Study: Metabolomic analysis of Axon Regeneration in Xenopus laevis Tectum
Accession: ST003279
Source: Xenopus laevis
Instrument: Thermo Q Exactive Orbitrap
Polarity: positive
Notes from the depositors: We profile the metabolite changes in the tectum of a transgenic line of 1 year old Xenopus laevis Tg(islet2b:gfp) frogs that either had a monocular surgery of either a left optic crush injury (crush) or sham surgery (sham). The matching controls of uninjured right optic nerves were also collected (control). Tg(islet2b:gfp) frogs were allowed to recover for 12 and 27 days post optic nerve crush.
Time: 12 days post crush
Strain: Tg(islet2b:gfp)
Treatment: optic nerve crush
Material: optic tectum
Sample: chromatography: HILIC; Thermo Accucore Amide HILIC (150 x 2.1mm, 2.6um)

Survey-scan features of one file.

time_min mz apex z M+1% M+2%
3.54 740.4615 1.9e5 1 31 -
3.54 591.3803 1.8e5 2 62 -
3.54 205.0788 1.8e5 - - -
3.54 352.1811 1.8e5 - - -
3.54 374.3404 1.8e5 1 25 -
3.54 652.4090 1.7e5 - - -
3.54 240.1797 1.7e5 - - -
3.54 88.1124 1.7e5 - - -
3.54 69.0985 1.7e5 - - -
3.54 233.2005 1.6e5 - - -
3.54 316.2107 1.6e5 - - -
3.54 378.1967 1.6e5 - - -
3.54 620.4345 1.6e5 1 43 -
3.54 701.4453 1.6e5 - - -
3.54 337.2393 1.6e5 - - -
3.54 716.4326 1.6e5 2 61 -
3.54 576.4085 1.6e5 - - -
3.54 808.5814 1.5e5 - - -
3.54 645.8816 1.5e5 2 68 -
3.54 114.1277 1.5e5 - - -
3.54 667.8946 1.5e5 2 49 -
3.54 348.2092 1.4e5 - - -
3.54 272.2574 1.4e5 - - -
3.54 251.1844 1.3e5 - - -
3.54 664.4610 1.3e5 - - -
3.54 624.3703 1.2e5 - - -
3.57 102.1278 1.1e6 - - -
3.64 102.1278 1.8e6 - - -
3.64 301.2838 1.5e6 - - -
3.75 104.1071 1.7e6 - - -
3.75 599.8794 1.6e6 1 10 -
3.75 577.3647 1.5e6 2 54 -
3.75 302.2871 1.0e6 1 6 -
3.75 555.3518 9.1e5 - - -
3.75 622.3939 8.0e5 - - -
3.75 360.3610 7.0e5 1 29 -
3.75 533.3387 5.7e5 2 44 -
3.75 600.3809 5.4e5 - - -
3.75 146.1171 4.4e5 - - -
3.75 644.9083 4.1e5 - - -
3.75 346.3091 3.9e5 1 20 -
3.75 219.1484 3.9e5 1 15 -
3.75 248.2211 3.7e5 - - -
3.75 86.0968 3.5e5 - - -
3.75 300.3250 3.1e5 - - -
3.75 71.4886 2.7e5 - - -
3.75 88.1124 2.4e5 - - -
3.75 236.1498 2.3e5 - - -
3.75 701.4456 2.3e5 2 48 -
3.75 476.3052 2.2e5 - - -
3.75 960.5913 2.2e5 - - -
3.75 318.2911 2.1e5 - - -
3.75 271.2734 2.0e5 - - -
3.75 489.3127 2.0e5 2 38 -
3.75 126.1275 1.9e5 - - -
3.75 305.3020 1.9e5 - - -
3.75 210.1481 1.9e5 - - -
3.75 746.6032 1.7e5 - - -
3.75 69.0427 1.7e5 - - -
3.75 195.1486 1.7e5 - - -
3.75 872.5389 1.7e5 - - -
3.75 285.2890 1.7e5 - - -
3.75 69.0444 1.6e5 - - -
3.75 71.5442 1.5e5 - - -
3.75 916.5648 1.5e5 - - -
3.75 316.2107 1.5e5 - - -
3.75 564.3571 1.4e5 - - -
3.75 740.4609 1.4e5 - - -
3.75 711.9204 1.3e5 - - -
3.75 755.9469 1.2e5 - - -
3.80 154.0718 4.4e5 - - -
3.80 124.0823 3.3e5 - - -
3.80 511.3258 2.8e5 - - -
3.80 138.0487 1.4e5 - - -
3.80 679.4321 1.3e5 2 63 -
3.80 734.5672 1.2e5 1 56 -
3.82 141.1382 1.7e6 1 8 -
3.82 666.4199 1.7e6 1 8 -
3.82 500.2753 1.3e6 1 26 -
3.82 732.5513 1.2e6 1 43 -
3.82 760.5826 9.8e5 1 41 9
3.82 520.3382 8.2e5 1 31 -
3.82 524.3695 5.0e5 1 31 -
3.82 806.5666 4.7e5 1 41 -
3.82 78.8261 4.6e5 - - -
3.82 570.3536 4.2e5 1 28 -
3.82 480.3068 4.1e5 1 38 -
3.82 76.3803 4.0e5 - - -
3.82 81.2720 3.8e5 - - -
3.82 73.9344 3.2e5 - - -
3.82 454.2911 3.2e5 1 28 -
3.82 86.1637 3.1e5 - - -
3.82 83.7179 3.1e5 - - -
3.82 78.8819 3.0e5 - - -
3.82 88.6096 2.7e5 - - -
3.82 184.0726 2.6e5 - - -
3.82 76.4360 2.6e5 - - -
3.82 81.3277 2.5e5 - - -
3.82 83.7736 2.3e5 - - -
3.82 528.3068 2.3e5 - - -
